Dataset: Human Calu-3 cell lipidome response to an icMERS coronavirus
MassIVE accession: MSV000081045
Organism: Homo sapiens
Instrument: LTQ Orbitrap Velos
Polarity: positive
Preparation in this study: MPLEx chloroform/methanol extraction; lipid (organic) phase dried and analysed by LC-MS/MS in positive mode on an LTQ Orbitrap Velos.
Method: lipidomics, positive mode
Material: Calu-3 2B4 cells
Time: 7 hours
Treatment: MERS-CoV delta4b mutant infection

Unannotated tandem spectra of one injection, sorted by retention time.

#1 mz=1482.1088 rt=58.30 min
│ ProductMz │ rel_int │
│ 720.7811 │ 999 │
│ 734.7468 │ 326 │
│ 735.7452 │ 203 │
│ 746.7047 │ 120 │
│ 747.8047 │ 236 │
│ 748.8608 │ 158 │
│ 761.6892 │ 190 │
│ 762.6615 │ 644 │
│ 776.7961 │ 128 │
│ 945.8059 │ 151 │

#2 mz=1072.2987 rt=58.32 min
│ ProductMz │ rel_int │
│ 280.9942 │ 302 │
│ 355.0768 │ 921 │
│ 356.0817 │ 467 │
│ 429.0889 │ 581 │
│ 430.1049 │ 458 │
│ 445.2104 │ 249 │
│ 503.1726 │ 453 │
│ 504.1868 │ 306 │
│ 1037.6948 │ 623 │
│ 1038.3385 │ 999 │

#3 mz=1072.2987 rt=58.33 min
│ ProductMz │ rel_int │
│ 281.0146 │ 325 │
│ 341.0136 │ 186 │
│ 355.0636 │ 943 │
│ 371.1451 │ 221 │
│ 429.0836 │ 644 │
│ 445.1486 │ 238 │
│ 503.1121 │ 597 │
│ 577.2553 │ 128 │
│ 1035.6473 │ 93 │
│ 1037.1062 │ 999 │

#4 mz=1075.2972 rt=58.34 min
│ ProductMz │ rel_int │
│ 281.0421 │ 172 │
│ 355.0629 │ 365 │
│ 356.0640 │ 240 │
│ 357.0525 │ 259 │
│ 429.1068 │ 167 │
│ 430.1344 │ 186 │
│ 431.1280 │ 154 │
│ 504.1904 │ 165 │
│ 505.2334 │ 136 │
│ 1040.1321 │ 999 │

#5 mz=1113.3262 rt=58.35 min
│ ProductMz │ rel_int │
│ 654.1970 │ 136 │
│ 667.3957 │ 185 │
│ 744.7459 │ 999 │
│ 858.9255 │ 114 │
│ 937.9623 │ 197 │
│ 944.7206 │ 169 │
│ 1025.9613 │ 242 │
│ 1054.7771 │ 180 │
│ 1096.3146 │ 400 │
│ 1097.0994 │ 275 │

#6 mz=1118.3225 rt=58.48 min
│ ProductMz │ rel_int │
│ 371.2233 │ 154 │
│ 746.8452 │ 370 │
│ 747.7325 │ 507 │
│ 748.7354 │ 999 │
│ 771.1976 │ 156 │
│ 971.2889 │ 269 │
│ 1079.7775 │ 162 │
│ 1100.0001 │ 240 │
│ 1102.0386 │ 328 │
│ 1103.2208 │ 831 │

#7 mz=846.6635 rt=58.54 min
│ ProductMz │ rel_int │
│ 184.0060 │ 193 │
│ 660.8900 │ 29 │
│ 661.7957 │ 698 │
│ 663.6018 │ 26 │
│ 705.6992 │ 78 │
│ 723.4611 │ 45 │
│ 786.7293 │ 187 │
│ 787.6329 │ 999 │
│ 788.7208 │ 805 │
│ 828.7885 │ 69 │

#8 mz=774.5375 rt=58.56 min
│ ProductMz │ rel_int │
│ 184.0428 │ 801 │
│ 185.0477 │ 143 │
│ 186.0390 │ 29 │
│ 414.3501 │ 82 │
│ 463.2892 │ 29 │
│ 481.3019 │ 32 │
│ 633.6348 │ 179 │
│ 651.6597 │ 81 │
│ 731.6101 │ 999 │

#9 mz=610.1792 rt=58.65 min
│ ProductMz │ rel_int │
│ 147.0653 │ 70 │
│ 149.0445 │ 118 │
│ 221.0838 │ 336 │
│ 266.9984 │ 159 │
│ 281.0503 │ 224 │
│ 285.0089 │ 160 │
│ 299.0606 │ 103 │
│ 355.0687 │ 999 │
│ 400.9833 │ 155 │
│ 415.0357 │ 102 │

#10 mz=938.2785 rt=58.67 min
│ ProductMz │ rel_int │
│ 149.0444 │ 132 │
│ 223.0632 │ 120 │
│ 237.0785 │ 667 │
│ 266.9982 │ 266 │
│ 281.0501 │ 382 │
│ 285.0086 │ 250 │
│ 299.0607 │ 185 │
│ 341.0167 │ 565 │
│ 355.0687 │ 999 │
│ 359.0273 │ 269 │

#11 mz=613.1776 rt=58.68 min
│ ProductMz │ rel_int │
│ 149.0445 │ 280 │
│ 221.0839 │ 438 │
│ 222.0845 │ 325 │
│ 223.0802 │ 260 │
│ 282.0511 │ 240 │
│ 355.0690 │ 464 │
│ 356.0697 │ 839 │
│ 357.0669 │ 999 │
│ 358.0672 │ 971 │
│ 403.9817 │ 254 │

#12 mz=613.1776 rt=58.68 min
│ ProductMz │ rel_int │
│ 221.0517 │ 41 │
│ 281.0430 │ 40 │
│ 283.0294 │ 41 │
│ 355.1210 │ 470 │
│ 356.1358 │ 632 │
│ 357.0898 │ 999 │
│ 358.0302 │ 604 │
│ 373.0912 │ 54 │
│ 579.1356 │ 47 │
│ 580.1331 │ 74 │

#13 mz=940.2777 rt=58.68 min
│ ProductMz │ rel_int │
│ 149.0443 │ 248 │
│ 237.0782 │ 999 │
│ 266.9984 │ 454 │
│ 281.0497 │ 521 │
│ 285.0085 │ 509 │
│ 299.0623 │ 225 │
│ 341.0172 │ 408 │
│ 343.0142 │ 245 │
│ 355.0680 │ 364 │
│ 357.0660 │ 228 │

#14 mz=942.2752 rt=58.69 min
│ ProductMz │ rel_int │
│ 237.0784 │ 681 │
│ 238.0811 │ 345 │
│ 239.0744 │ 468 │
│ 281.0503 │ 369 │
│ 342.0167 │ 285 │
│ 343.0143 │ 492 │
│ 355.0690 │ 624 │
│ 356.0684 │ 692 │
│ 357.0656 │ 999 │
│ 358.0658 │ 448 │

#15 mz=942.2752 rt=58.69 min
│ ProductMz │ rel_int │
│ 355.0124 │ 218 │
│ 356.0366 │ 211 │
│ 357.0564 │ 352 │
│ 429.0904 │ 233 │
│ 430.1108 │ 310 │
│ 431.0717 │ 594 │
│ 432.0959 │ 237 │
│ 892.3148 │ 250 │
│ 893.1991 │ 999 │
│ 907.1701 │ 326 │

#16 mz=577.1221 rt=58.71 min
│ ProductMz │ rel_int │
│ 147.0653 │ 279 │
│ 149.0445 │ 481 │
│ 221.0838 │ 999 │
│ 266.9986 │ 211 │
│ 281.0500 │ 532 │
│ 285.0087 │ 221 │
│ 299.0609 │ 211 │
│ 355.0688 │ 603 │
│ 400.9830 │ 610 │
│ 415.0352 │ 245 │

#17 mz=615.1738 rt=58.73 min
│ ProductMz │ rel_int │
│ 221.0839 │ 207 │
│ 222.0843 │ 182 │
│ 223.0803 │ 290 │
│ 283.0475 │ 214 │
│ 284.0477 │ 172 │
│ 356.0700 │ 304 │
│ 357.0669 │ 761 │
│ 358.0670 │ 999 │
│ 359.0642 │ 625 │
│ 360.0645 │ 445 │

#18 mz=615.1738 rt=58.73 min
│ ProductMz │ rel_int │
│ 223.0252 │ 51 │
│ 283.0342 │ 53 │
│ 355.0704 │ 121 │
│ 356.1083 │ 277 │
│ 357.0908 │ 760 │
│ 358.0723 │ 999 │
│ 359.0670 │ 708 │
│ 360.0743 │ 438 │
│ 374.0860 │ 52 │
│ 582.1458 │ 126 │

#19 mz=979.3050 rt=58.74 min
│ ProductMz │ rel_int │
│ 794.9695 │ 420 │
│ 795.7864 │ 523 │
│ 797.7175 │ 356 │
│ 810.7526 │ 208 │
│ 856.6256 │ 337 │
│ 885.5135 │ 312 │
│ 890.9495 │ 367 │
│ 919.8236 │ 301 │
│ 960.8768 │ 540 │
│ 961.7462 │ 999 │

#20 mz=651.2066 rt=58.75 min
│ ProductMz │ rel_int │
│ 341.3003 │ 156 │
│ 355.1100 │ 191 │
│ 552.6740 │ 209 │
│ 591.5994 │ 219 │
│ 593.6425 │ 117 │
│ 595.4905 │ 123 │
│ 615.7891 │ 133 │
│ 632.6628 │ 702 │
│ 633.6898 │ 999 │
│ 634.6025 │ 132 │

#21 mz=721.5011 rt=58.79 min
│ ProductMz │ rel_int │
│ 183.9976 │ 999 │
│ 184.9952 │ 189 │
│ 364.3149 │ 28 │
│ 576.6702 │ 23 │
│ 580.6041 │ 44 │
│ 581.7215 │ 74 │
│ 597.6408 │ 38 │
│ 663.6895 │ 66 │
│ 704.8881 │ 51 │
│ 705.7068 │ 25 │

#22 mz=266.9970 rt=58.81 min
│ ProductMz │ rel_int │
│ 223.9779 │ 24 │
│ 224.9784 │ 73 │
│ 250.9670 │ 54 │
│ 266.9984 │ 999 │

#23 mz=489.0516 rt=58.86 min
│ ProductMz │ rel_int │
│ 147.0653 │ 144 │
│ 149.0445 │ 227 │
│ 384.9528 │ 30 │
│ 400.9830 │ 999 │
│ 402.9636 │ 32 │
│ 418.9940 │ 195 │

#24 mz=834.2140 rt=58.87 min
│ ProductMz │ rel_int │
│ 146.9814 │ 214 │
│ 184.0727 │ 999 │
│ 207.9963 │ 120 │
│ 300.2105 │ 54 │
│ 355.0658 │ 72 │
│ 650.5827 │ 659 │
│ 651.5910 │ 362 │
│ 747.4888 │ 281 │
│ 774.5699 │ 124 │
│ 775.5806 │ 99 │

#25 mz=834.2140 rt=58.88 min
│ ProductMz │ rel_int │
│ 371.1216 │ 56 │
│ 649.6082 │ 62 │
│ 711.0950 │ 90 │
│ 727.0300 │ 147 │
│ 747.5453 │ 175 │
│ 774.6536 │ 443 │
│ 775.5981 │ 415 │
│ 785.1291 │ 82 │
│ 799.1323 │ 173 │
│ 817.0556 │ 999 │

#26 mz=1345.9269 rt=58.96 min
│ ProductMz │ rel_int │
│ 725.4745 │ 429 │
│ 810.7195 │ 614 │
│ 820.7838 │ 433 │
│ 891.9622 │ 801 │
│ 1077.4541 │ 502 │
│ 1126.6191 │ 366 │
│ 1185.9878 │ 320 │
│ 1213.4519 │ 466 │
│ 1328.6967 │ 999 │
│ 1336.5325 │ 613 │

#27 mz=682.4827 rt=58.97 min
│ ProductMz │ rel_int │
│ 311.3639 │ 412 │
│ 584.6524 │ 250 │
│ 595.0718 │ 317 │
│ 612.5391 │ 101 │
│ 626.5418 │ 222 │
│ 647.4802 │ 150 │
│ 664.7527 │ 654 │
│ 665.6320 │ 999 │
│ 673.6160 │ 108 │
│ 674.6969 │ 123 │

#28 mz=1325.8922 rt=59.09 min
│ ProductMz │ rel_int │
│ 439.2383 │ 46 │
│ 495.3207 │ 303 │
│ 551.3533 │ 216 │
│ 607.4460 │ 314 │
│ 663.4846 │ 999 │

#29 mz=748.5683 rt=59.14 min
│ ProductMz │ rel_int │
│ 184.0110 │ 522 │
│ 185.0203 │ 113 │
│ 186.0038 │ 33 │
│ 364.2986 │ 22 │
│ 605.6782 │ 90 │
│ 606.6931 │ 134 │
│ 607.6519 │ 999 │

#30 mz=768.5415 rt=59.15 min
│ ProductMz │ rel_int │
│ 120.9658 │ 488 │
│ 146.9815 │ 136 │
│ 164.0080 │ 971 │
│ 184.0728 │ 201 │
│ 441.2366 │ 85 │
│ 563.5381 │ 125 │
│ 605.5491 │ 959 │
│ 627.5306 │ 999 │
│ 709.5123 │ 236 │
│ 725.5071 │ 220 │

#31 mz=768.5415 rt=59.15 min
│ ProductMz │ rel_int │
│ 163.9654 │ 42 │
│ 407.3989 │ 26 │
│ 605.6874 │ 36 │
│ 627.6881 │ 542 │
│ 645.6810 │ 53 │
│ 686.5663 │ 26 │
│ 708.6806 │ 37 │
│ 709.6379 │ 536 │
│ 725.6122 │ 999 │

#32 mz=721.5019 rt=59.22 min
│ ProductMz │ rel_int │
│ 184.0215 │ 999 │
│ 185.0283 │ 112 │
│ 580.7241 │ 100 │
│ 597.6282 │ 47 │
│ 606.8038 │ 31 │
│ 703.6740 │ 47 │
│ 704.8561 │ 23 │

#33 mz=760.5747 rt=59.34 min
│ ProductMz │ rel_int │
│ 184.0026 │ 999 │
│ 605.5992 │ 299 │

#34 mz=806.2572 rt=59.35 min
│ ProductMz │ rel_int │
│ 163.0599 │ 35 │
│ 184.0728 │ 79 │
│ 237.0787 │ 999 │
│ 238.0791 │ 275 │
│ 239.0753 │ 286 │
│ 311.0969 │ 66 │
│ 312.0973 │ 23 │
│ 313.0948 │ 29 │

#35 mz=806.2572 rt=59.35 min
│ ProductMz │ rel_int │
│ 237.0453 │ 146 │
│ 238.0513 │ 42 │
│ 239.0614 │ 49 │
│ 392.3448 │ 28 │
│ 393.4291 │ 26 │
│ 606.6850 │ 55 │
│ 665.6864 │ 69 │
│ 747.6299 │ 48 │
│ 756.4351 │ 127 │
│ 757.2606 │ 999 │

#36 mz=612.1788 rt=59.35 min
│ ProductMz │ rel_int │
│ 149.0444 │ 221 │
│ 221.0839 │ 419 │
│ 266.9984 │ 186 │
│ 281.0504 │ 226 │
│ 283.0475 │ 179 │
│ 285.0089 │ 199 │
│ 355.0689 │ 642 │
│ 356.0696 │ 434 │
│ 357.0667 │ 999 │
│ 402.9812 │ 231 │

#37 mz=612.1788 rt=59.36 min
│ ProductMz │ rel_int │
│ 221.0062 │ 46 │
│ 280.9807 │ 46 │
│ 283.0568 │ 40 │
│ 355.0551 │ 589 │
│ 356.0444 │ 393 │
│ 357.0237 │ 999 │
│ 371.0634 │ 31 │
│ 373.0651 │ 54 │
│ 579.1457 │ 81 │
│ 595.1969 │ 44 │

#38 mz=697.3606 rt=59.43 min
│ ProductMz │ rel_int │
│ 305.3506 │ 187 │
│ 323.3132 │ 999 │
│ 340.0610 │ 311 │
│ 677.8699 │ 25 │
│ 679.1619 │ 64 │
│ 680.3430 │ 572 │

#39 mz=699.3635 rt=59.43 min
│ ProductMz │ rel_int │
│ 305.2507 │ 152 │
│ 307.2894 │ 80 │
│ 323.2744 │ 811 │
│ 324.3065 │ 405 │
│ 325.3103 │ 464 │
│ 339.9720 │ 167 │
│ 341.0163 │ 99 │
│ 341.9928 │ 177 │
│ 680.8392 │ 95 │
│ 682.1894 │ 999 │

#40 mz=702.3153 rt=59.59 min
│ ProductMz │ rel_int │
│ 95.0144 │ 23 │
│ 135.1167 │ 27 │
│ 185.9666 │ 32 │
│ 266.2838 │ 59 │
│ 339.2882 │ 999 │
│ 364.2600 │ 182 │
│ 479.4311 │ 25 │
│ 658.1696 │ 23 │
│ 679.5168 │ 23 │
│ 702.3192 │ 789 │

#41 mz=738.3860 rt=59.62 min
│ ProductMz │ rel_int │
│ 294.2694 │ 71 │
│ 295.2638 │ 79 │
│ 378.2947 │ 78 │
│ 400.3264 │ 50 │
│ 597.5022 │ 53 │
│ 615.7040 │ 39 │
│ 640.4631 │ 38 │
│ 679.5825 │ 44 │
│ 695.5253 │ 999 │
│ 720.6580 │ 58 │

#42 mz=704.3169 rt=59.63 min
│ ProductMz │ rel_int │
│ 184.0829 │ 535 │
│ 364.2861 │ 691 │
│ 365.2757 │ 935 │
│ 366.3414 │ 380 │
│ 378.4109 │ 208 │
│ 392.4135 │ 210 │
│ 563.6450 │ 999 │
│ 643.9975 │ 158 │
│ 685.7448 │ 173 │
│ 686.8016 │ 428 │

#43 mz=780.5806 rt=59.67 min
│ ProductMz │ rel_int │
│ 363.3101 │ 266 │
│ 364.2595 │ 974 │
│ 390.2978 │ 567 │
│ 392.3036 │ 459 │
│ 393.3145 │ 582 │
│ 417.3575 │ 586 │
│ 418.2940 │ 962 │
│ 639.5781 │ 999 │
│ 721.5363 │ 308 │
│ 762.6369 │ 471 │

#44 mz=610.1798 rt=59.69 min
│ ProductMz │ rel_int │
│ 147.0653 │ 66 │
│ 149.0446 │ 114 │
│ 221.0839 │ 334 │
│ 266.9984 │ 158 │
│ 281.0504 │ 224 │
│ 285.0090 │ 154 │
│ 299.0608 │ 99 │
│ 355.0688 │ 999 │
│ 400.9833 │ 156 │
│ 415.0357 │ 102 │

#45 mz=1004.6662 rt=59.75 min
│ ProductMz │ rel_int │
│ 219.1469 │ 459 │
│ 384.2737 │ 293 │
│ 550.3273 │ 415 │
│ 640.4348 │ 205 │
│ 786.6183 │ 650 │
│ 810.7278 │ 306 │
│ 919.6235 │ 226 │
│ 948.7871 │ 999 │
│ 986.8631 │ 531 │
│ 987.8550 │ 218 │

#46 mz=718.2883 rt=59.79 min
│ ProductMz │ rel_int │
│ 183.9691 │ 540 │
│ 340.2649 │ 45 │
│ 378.2648 │ 147 │
│ 379.2591 │ 160 │
│ 380.3301 │ 47 │
│ 392.3183 │ 75 │
│ 393.3182 │ 66 │
│ 577.5627 │ 999 │
│ 699.6013 │ 87 │
│ 700.6402 │ 86 │

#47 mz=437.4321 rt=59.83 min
│ ProductMz │ rel_int │
│ 345.3946 │ 42 │
│ 347.3911 │ 25 │
│ 363.4026 │ 136 │
│ 383.3996 │ 999 │

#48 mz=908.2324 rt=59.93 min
│ ProductMz │ rel_int │
│ 223.0631 │ 195 │
│ 225.0422 │ 81 │
│ 266.9983 │ 207 │
│ 281.0502 │ 390 │
│ 285.0088 │ 200 │
│ 299.0605 │ 170 │
│ 341.0168 │ 393 │
│ 355.0687 │ 999 │
│ 359.0273 │ 191 │
│ 429.0874 │ 115 │

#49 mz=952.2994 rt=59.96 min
│ ProductMz │ rel_int │
│ 149.0440 │ 325 │
│ 223.0622 │ 266 │
│ 225.0417 │ 366 │
│ 266.9984 │ 689 │
│ 281.0501 │ 841 │
│ 285.0087 │ 599 │
│ 299.0604 │ 418 │
│ 341.0168 │ 999 │
│ 355.0687 │ 970 │
│ 359.0277 │ 454 │

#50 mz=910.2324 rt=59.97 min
│ ProductMz │ rel_int │
│ 223.0631 │ 284 │
│ 266.9982 │ 249 │
│ 281.0503 │ 465 │
│ 285.0088 │ 269 │
│ 299.0604 │ 211 │
│ 341.0167 │ 402 │
│ 343.0145 │ 229 │
│ 355.0686 │ 999 │
│ 356.0694 │ 447 │
│ 357.0666 │ 541 │

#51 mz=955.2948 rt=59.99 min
│ ProductMz │ rel_int │
│ 252.2669 │ 109 │
│ 264.2677 │ 999 │
│ 265.2711 │ 93 │
│ 282.2772 │ 137 │
│ 341.0148 │ 122 │
│ 342.0166 │ 67 │
│ 343.0133 │ 62 │
│ 355.0699 │ 143 │
│ 356.0686 │ 139 │
│ 357.0654 │ 112 │

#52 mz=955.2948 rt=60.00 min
│ ProductMz │ rel_int │
│ 355.1079 │ 269 │
│ 356.0513 │ 270 │
│ 357.0117 │ 267 │
│ 429.0589 │ 343 │
│ 430.0591 │ 478 │
│ 431.0993 │ 494 │
│ 432.0540 │ 345 │
│ 612.6302 │ 287 │
│ 630.6696 │ 241 │
│ 892.1956 │ 999 │

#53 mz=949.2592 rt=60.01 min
│ ProductMz │ rel_int │
│ 624.7262 │ 347 │
│ 810.7349 │ 374 │
│ 863.7869 │ 727 │
│ 864.7063 │ 402 │
│ 888.3513 │ 251 │
│ 889.7485 │ 417 │
│ 890.6362 │ 296 │
│ 930.8092 │ 649 │
│ 931.8503 │ 999 │
│ 933.0167 │ 503 │

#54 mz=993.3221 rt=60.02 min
│ ProductMz │ rel_int │
│ 287.0068 │ 999 │
│ 709.5822 │ 276 │
│ 811.7316 │ 675 │
│ 876.5221 │ 232 │
│ 892.9041 │ 344 │
│ 904.8839 │ 620 │
│ 933.7265 │ 412 │
│ 975.1636 │ 694 │
│ 975.9376 │ 528 │
│ 976.9467 │ 317 │

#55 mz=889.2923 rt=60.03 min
│ ProductMz │ rel_int │
│ 146.9815 │ 103 │
│ 184.0726 │ 999 │
│ 283.0188 │ 187 │
│ 532.2410 │ 73 │
│ 549.2646 │ 71 │
│ 613.2218 │ 61 │
│ 705.5648 │ 143 │
│ 801.5344 │ 507 │
│ 802.5381 │ 521 │
│ 804.5425 │ 141 │

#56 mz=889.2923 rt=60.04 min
│ ProductMz │ rel_int │
│ 604.3188 │ 146 │
│ 690.8223 │ 180 │
│ 801.5432 │ 999 │
│ 802.6263 │ 492 │
│ 804.5487 │ 149 │
│ 828.6684 │ 231 │
│ 829.6002 │ 474 │
│ 830.6501 │ 216 │
│ 870.8137 │ 228 │
│ 871.8262 │ 259 │

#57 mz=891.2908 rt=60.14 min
│ ProductMz │ rel_int │
│ 184.0019 │ 124 │
│ 705.6542 │ 47 │
│ 803.5741 │ 999 │
│ 804.5783 │ 650 │
│ 806.6813 │ 82 │
│ 809.7573 │ 72 │
│ 831.5681 │ 116 │
│ 833.5975 │ 40 │
│ 872.7938 │ 85 │
│ 873.7639 │ 180 │

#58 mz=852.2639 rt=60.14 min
│ ProductMz │ rel_int │
│ 124.9992 │ 52 │
│ 146.9813 │ 93 │
│ 167.9798 │ 38 │
│ 184.0728 │ 999 │
│ 185.0779 │ 38 │
│ 207.9974 │ 38 │
│ 568.6146 │ 29 │
│ 668.5927 │ 434 │
│ 669.5967 │ 240 │
│ 792.6122 │ 36 │

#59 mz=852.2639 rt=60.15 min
│ ProductMz │ rel_int │
│ 183.9964 │ 121 │
│ 357.1305 │ 148 │
│ 371.0949 │ 99 │
│ 372.1800 │ 93 │
│ 373.1057 │ 172 │
│ 447.1931 │ 127 │
│ 653.6724 │ 252 │
│ 792.6543 │ 999 │
│ 793.6611 │ 774 │
│ 794.7203 │ 139 │

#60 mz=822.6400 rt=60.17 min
│ ProductMz │ rel_int │
│ 183.9396 │ 586 │
│ 554.4341 │ 26 │
│ 681.6005 │ 999 │
│ 724.6233 │ 37 │
│ 762.6116 │ 52 │
│ 763.5848 │ 321 │

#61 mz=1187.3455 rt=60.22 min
│ ProductMz │ rel_int │
│ 453.4822 │ 595 │
│ 657.6682 │ 300 │
│ 798.5119 │ 402 │
│ 824.8922 │ 392 │
│ 965.2962 │ 900 │
│ 1126.2999 │ 549 │
│ 1127.8783 │ 477 │
│ 1143.2950 │ 497 │
│ 1169.2261 │ 722 │
│ 1170.3696 │ 999 │

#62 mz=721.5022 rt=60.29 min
│ ProductMz │ rel_int │
│ 184.0231 │ 999 │
│ 184.9771 │ 135 │
│ 371.1175 │ 34 │
│ 580.6712 │ 62 │
│ 597.6311 │ 22 │
│ 606.7213 │ 25 │
│ 623.6282 │ 40 │
│ 661.6215 │ 29 │
│ 703.5883 │ 107 │
│ 704.5705 │ 28 │

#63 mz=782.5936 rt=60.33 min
│ ProductMz │ rel_int │
│ 389.3685 │ 252 │
│ 390.3793 │ 413 │
│ 391.3915 │ 252 │
│ 392.3409 │ 756 │
│ 393.3091 │ 999 │
│ 394.2909 │ 450 │
│ 602.6467 │ 170 │
│ 641.6564 │ 185 │
│ 723.5828 │ 592 │
│ 764.6719 │ 236 │

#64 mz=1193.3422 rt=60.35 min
│ ProductMz │ rel_int │
│ 504.4490 │ 185 │
│ 917.1854 │ 198 │
│ 971.2296 │ 447 │
│ 1031.7333 │ 209 │
│ 1045.3280 │ 549 │
│ 1046.3696 │ 432 │
│ 1105.2377 │ 209 │
│ 1175.0646 │ 285 │
│ 1177.3011 │ 999 │
│ 1178.4176 │ 300 │

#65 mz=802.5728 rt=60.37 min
│ ProductMz │ rel_int │
│ 184.0346 │ 146 │
│ 414.3471 │ 92 │
│ 491.3499 │ 28 │
│ 509.3633 │ 44 │
│ 661.6860 │ 122 │
│ 679.7167 │ 90 │
│ 759.6106 │ 999 │
│ 760.3815 │ 34 │

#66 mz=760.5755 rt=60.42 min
│ ProductMz │ rel_int │
│ 183.9906 │ 999 │
│ 194.9335 │ 35 │
│ 491.2823 │ 63 │
│ 492.2729 │ 20 │
│ 619.6142 │ 736 │
│ 639.6096 │ 20 │
│ 661.6342 │ 103 │
│ 662.6075 │ 82 │

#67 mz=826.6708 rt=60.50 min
│ ProductMz │ rel_int │
│ 120.9656 │ 182 │
│ 164.0079 │ 264 │
│ 184.0727 │ 999 │
│ 185.0766 │ 151 │
│ 222.0131 │ 133 │
│ 335.3299 │ 96 │
│ 487.2204 │ 184 │
│ 685.5507 │ 468 │
│ 703.5624 │ 70 │
│ 783.5263 │ 472 │

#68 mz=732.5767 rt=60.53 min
│ ProductMz │ rel_int │
│ 339.2818 │ 151 │
│ 340.2957 │ 251 │
│ 364.2928 │ 412 │
│ 365.2541 │ 537 │
│ 366.2488 │ 288 │
│ 368.3152 │ 179 │
│ 392.3245 │ 613 │
│ 393.2910 │ 999 │
│ 394.2659 │ 595 │
│ 714.5991 │ 412 │

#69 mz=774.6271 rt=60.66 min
│ ProductMz │ rel_int │
│ 124.9995 │ 71 │
│ 167.9794 │ 67 │
│ 184.0728 │ 999 │
│ 185.0764 │ 134 │
│ 185.9896 │ 24 │
│ 186.0771 │ 29 │
│ 731.4952 │ 39 │

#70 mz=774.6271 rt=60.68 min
│ ProductMz │ rel_int │
│ 184.0362 │ 999 │
│ 185.0049 │ 140 │
│ 185.9690 │ 29 │
│ 504.4400 │ 25 │
│ 505.4368 │ 43 │
│ 731.6213 │ 56 │

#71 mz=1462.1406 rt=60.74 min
│ ProductMz │ rel_int │
│ 392.2938 │ 245 │
│ 393.4084 │ 176 │
│ 590.6427 │ 227 │
│ 591.6847 │ 344 │
│ 730.7263 │ 542 │
│ 731.6754 │ 999 │
│ 732.5879 │ 527 │
│ 982.0153 │ 501 │
│ 982.9424 │ 678 │
│ 1444.1681 │ 198 │

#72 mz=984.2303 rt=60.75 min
│ ProductMz │ rel_int │
│ 660.7103 │ 134 │
│ 775.6048 │ 150 │
│ 814.5768 │ 152 │
│ 823.0204 │ 150 │
│ 862.6602 │ 300 │
│ 897.8382 │ 209 │
│ 924.0000 │ 193 │
│ 926.0643 │ 380 │
│ 967.0691 │ 787 │
│ 967.9592 │ 999 │

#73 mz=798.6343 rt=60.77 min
│ ProductMz │ rel_int │
│ 183.9716 │ 999 │
│ 184.8447 │ 24 │
│ 392.3577 │ 37 │
│ 407.3407 │ 24 │
│ 532.5064 │ 23 │
│ 657.6284 │ 868 │
│ 737.6149 │ 60 │
│ 738.6123 │ 502 │
│ 739.5823 │ 223 │
│ 755.5374 │ 20 │

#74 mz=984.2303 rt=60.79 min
│ ProductMz │ rel_int │
│ 642.8772 │ 691 │
│ 800.7899 │ 323 │
│ 861.7133 │ 299 │
│ 899.2751 │ 516 │
│ 923.8937 │ 322 │
│ 924.9284 │ 701 │
│ 949.7323 │ 413 │
│ 966.0674 │ 827 │
│ 966.9643 │ 999 │
│ 968.0695 │ 437 │

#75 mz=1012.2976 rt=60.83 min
│ ProductMz │ rel_int │
│ 281.0269 │ 323 │
│ 341.0220 │ 218 │
│ 355.0772 │ 677 │
│ 371.1245 │ 198 │
│ 429.0701 │ 999 │
│ 445.1262 │ 141 │
│ 503.1448 │ 868 │
│ 962.7274 │ 358 │
│ 963.3986 │ 726 │
│ 977.2974 │ 297 │

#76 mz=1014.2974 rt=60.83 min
│ ProductMz │ rel_int │
│ 281.0113 │ 163 │
│ 355.1245 │ 265 │
│ 429.0403 │ 469 │
│ 430.1336 │ 305 │
│ 431.0945 │ 234 │
│ 503.1763 │ 329 │
│ 504.1651 │ 302 │
│ 505.1906 │ 437 │
│ 965.1469 │ 999 │
│ 979.2866 │ 207 │

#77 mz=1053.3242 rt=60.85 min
│ ProductMz │ rel_int │
│ 605.4711 │ 271 │
│ 743.1411 │ 147 │
│ 891.0330 │ 463 │
│ 951.4991 │ 248 │
│ 965.1462 │ 999 │
│ 967.8499 │ 127 │
│ 993.7189 │ 208 │
│ 1017.6255 │ 191 │
│ 1035.3002 │ 287 │
│ 1036.1077 │ 411 │

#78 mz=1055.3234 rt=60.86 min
│ ProductMz │ rel_int │
│ 390.0543 │ 571 │
│ 641.0101 │ 428 │
│ 884.7218 │ 350 │
│ 895.0522 │ 387 │
│ 966.4784 │ 424 │
│ 967.1360 │ 999 │
│ 995.8301 │ 403 │
│ 1019.7878 │ 434 │
│ 1024.7123 │ 511 │
│ 1037.9111 │ 853 │

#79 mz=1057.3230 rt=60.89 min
│ ProductMz │ rel_int │
│ 813.9845 │ 350 │
│ 895.2893 │ 404 │
│ 969.0087 │ 999 │
│ 983.9706 │ 326 │
│ 997.8999 │ 789 │
│ 1019.7955 │ 422 │
│ 1021.9699 │ 740 │
│ 1039.0195 │ 844 │
│ 1039.9994 │ 871 │
│ 1048.2610 │ 342 │

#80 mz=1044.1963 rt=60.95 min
│ ProductMz │ rel_int │
│ 921.2836 │ 308 │
│ 940.5331 │ 290 │
│ 954.8336 │ 335 │
│ 983.0750 │ 300 │
│ 984.4465 │ 913 │
│ 985.7334 │ 284 │
│ 986.6987 │ 695 │
│ 1018.3929 │ 353 │
│ 1026.1510 │ 999 │
│ 1026.9316 │ 615 │

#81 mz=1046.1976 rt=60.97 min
│ ProductMz │ rel_int │
│ 786.7224 │ 255 │
│ 836.7015 │ 281 │
│ 837.7227 │ 200 │
│ 864.9089 │ 186 │
│ 986.2438 │ 596 │
│ 987.1826 │ 328 │
│ 1009.8936 │ 373 │
│ 1010.9839 │ 303 │
│ 1027.9387 │ 845 │
│ 1028.9537 │ 999 │

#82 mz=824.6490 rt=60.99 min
│ ProductMz │ rel_int │
│ 183.9661 │ 999 │
│ 641.6327 │ 84 │
│ 683.6481 │ 440 │
│ 764.7285 │ 84 │
│ 765.6227 │ 653 │
│ 806.6282 │ 26 │
│ 815.4517 │ 21 │
│ 824.6412 │ 542 │

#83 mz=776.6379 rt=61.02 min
│ ProductMz │ rel_int │
│ 184.0728 │ 999 │
│ 185.0764 │ 227 │
│ 186.0771 │ 79 │
│ 652.5980 │ 172 │

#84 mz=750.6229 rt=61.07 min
│ ProductMz │ rel_int │
│ 183.9881 │ 999 │
│ 184.9813 │ 256 │
│ 185.9871 │ 90 │
│ 364.2870 │ 39 │
│ 390.2596 │ 23 │
│ 626.6673 │ 431 │
│ 707.6903 │ 24 │
│ 732.6370 │ 23 │

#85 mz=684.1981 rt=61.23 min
│ ProductMz │ rel_int │
│ 149.0446 │ 191 │
│ 207.0318 │ 120 │
│ 221.0840 │ 406 │
│ 225.0423 │ 176 │
│ 281.0504 │ 178 │
│ 341.0169 │ 999 │
│ 355.0689 │ 573 │
│ 359.0275 │ 459 │
│ 400.9834 │ 151 │
│ 429.0875 │ 349 │

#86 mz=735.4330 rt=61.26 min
│ ProductMz │ rel_int │
│ 184.0008 │ 205 │
│ 322.0057 │ 269 │
│ 361.4235 │ 356 │
│ 379.4254 │ 999 │
│ 593.6760 │ 101 │
│ 594.6801 │ 122 │
│ 611.6489 │ 136 │
│ 637.6582 │ 92 │
│ 717.8724 │ 87 │
│ 718.4819 │ 252 │

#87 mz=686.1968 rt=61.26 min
│ ProductMz │ rel_int │
│ 149.0446 │ 336 │
│ 221.0840 │ 586 │
│ 341.0171 │ 918 │
│ 342.0176 │ 519 │
│ 343.0149 │ 999 │
│ 355.0691 │ 497 │
│ 357.0670 │ 552 │
│ 359.0276 │ 420 │
│ 361.0253 │ 448 │
│ 431.0856 │ 441 │

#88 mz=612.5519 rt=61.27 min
│ ProductMz │ rel_int │
│ 149.0442 │ 177 │
│ 221.0838 │ 383 │
│ 264.2678 │ 516 │
│ 281.0498 │ 206 │
│ 285.0085 │ 167 │
│ 355.0685 │ 642 │
│ 356.0691 │ 358 │
│ 357.0665 │ 999 │
│ 402.9809 │ 181 │
│ 594.5783 │ 183 │

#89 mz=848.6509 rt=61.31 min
│ ProductMz │ rel_int │
│ 124.9994 │ 29 │
│ 184.0726 │ 999 │
│ 848.6537 │ 475 │

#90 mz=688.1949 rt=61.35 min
│ ProductMz │ rel_int │
│ 343.0396 │ 154 │
│ 356.0863 │ 88 │
│ 357.0761 │ 209 │
│ 358.0617 │ 97 │
│ 359.0580 │ 107 │
│ 429.1016 │ 153 │
│ 430.1308 │ 280 │
│ 431.1094 │ 999 │
│ 432.0999 │ 593 │
│ 433.0930 │ 926 │

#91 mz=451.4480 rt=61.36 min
│ ProductMz │ rel_int │
│ 359.3888 │ 49 │
│ 361.4054 │ 29 │
│ 377.3824 │ 151 │
│ 379.4001 │ 33 │
│ 397.4052 │ 999 │
│ 451.4540 │ 107 │

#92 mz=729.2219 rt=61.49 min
│ ProductMz │ rel_int │
│ 390.3187 │ 766 │
│ 391.3210 │ 573 │
│ 392.3997 │ 334 │
│ 669.4938 │ 489 │
│ 670.5880 │ 287 │
│ 685.5610 │ 419 │
│ 686.5934 │ 435 │
│ 710.6367 │ 284 │
│ 711.6797 │ 999 │
│ 712.6985 │ 301 │

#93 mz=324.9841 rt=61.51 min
│ ProductMz │ rel_int │
│ 193.1770 │ 89 │
│ 208.9224 │ 98 │
│ 237.1386 │ 89 │
│ 265.0293 │ 999 │
│ 267.1999 │ 119 │
│ 283.2965 │ 136 │
│ 289.3549 │ 158 │
│ 306.2972 │ 121 │
│ 307.3225 │ 900 │
│ 308.2168 │ 164 │

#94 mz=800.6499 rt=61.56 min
│ ProductMz │ rel_int │
│ 184.0337 │ 627 │
│ 659.6934 │ 999 │
│ 740.6536 │ 61 │
│ 757.6193 │ 21 │

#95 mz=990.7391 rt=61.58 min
│ ProductMz │ rel_int │
│ 264.8488 │ 553 │
│ 295.9435 │ 505 │
│ 399.8567 │ 499 │
│ 599.3394 │ 524 │
│ 683.3128 │ 545 │
│ 778.7316 │ 522 │
│ 900.1377 │ 999 │
│ 901.1418 │ 788 │

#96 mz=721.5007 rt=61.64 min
│ ProductMz │ rel_int │
│ 184.0075 │ 999 │
│ 184.9797 │ 97 │
│ 311.3316 │ 45 │
│ 580.6552 │ 234 │
│ 606.5748 │ 47 │
│ 661.4114 │ 118 │
│ 663.5735 │ 44 │
│ 702.9352 │ 71 │
│ 703.6611 │ 158 │
│ 704.6310 │ 52 │

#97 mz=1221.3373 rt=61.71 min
│ ProductMz │ rel_int │
│ 281.1156 │ 236 │
│ 341.0743 │ 172 │
│ 355.0260 │ 288 │
│ 371.1421 │ 130 │
│ 429.1611 │ 284 │
│ 430.1782 │ 271 │
│ 445.2570 │ 107 │
│ 503.1348 │ 305 │
│ 1185.1572 │ 228 │
│ 1186.3214 │ 999 │

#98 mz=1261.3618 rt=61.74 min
│ ProductMz │ rel_int │
│ 966.0666 │ 60 │
│ 1011.9224 │ 34 │
│ 1040.1500 │ 53 │
│ 1086.0759 │ 70 │
│ 1099.2537 │ 70 │
│ 1100.1217 │ 228 │
│ 1173.0060 │ 144 │
│ 1174.0332 │ 999 │
│ 1244.0735 │ 40 │
│ 1244.9368 │ 32 │

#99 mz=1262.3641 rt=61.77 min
│ ProductMz │ rel_int │
│ 685.3061 │ 139 │
│ 1013.9537 │ 217 │
│ 1042.0391 │ 115 │
│ 1087.1606 │ 121 │
│ 1088.1174 │ 378 │
│ 1102.1296 │ 391 │
│ 1174.1914 │ 152 │
│ 1175.1343 │ 264 │
│ 1176.0747 │ 999 │
│ 1248.0292 │ 176 │

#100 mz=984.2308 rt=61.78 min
│ ProductMz │ rel_int │
│ 281.0124 │ 804 │
│ 340.9778 │ 541 │
│ 355.1252 │ 950 │
│ 356.1777 │ 518 │
│ 371.1389 │ 722 │
│ 373.2143 │ 454 │
│ 837.7566 │ 547 │
│ 838.6510 │ 623 │
│ 877.2322 │ 444 │
│ 966.7589 │ 999 │
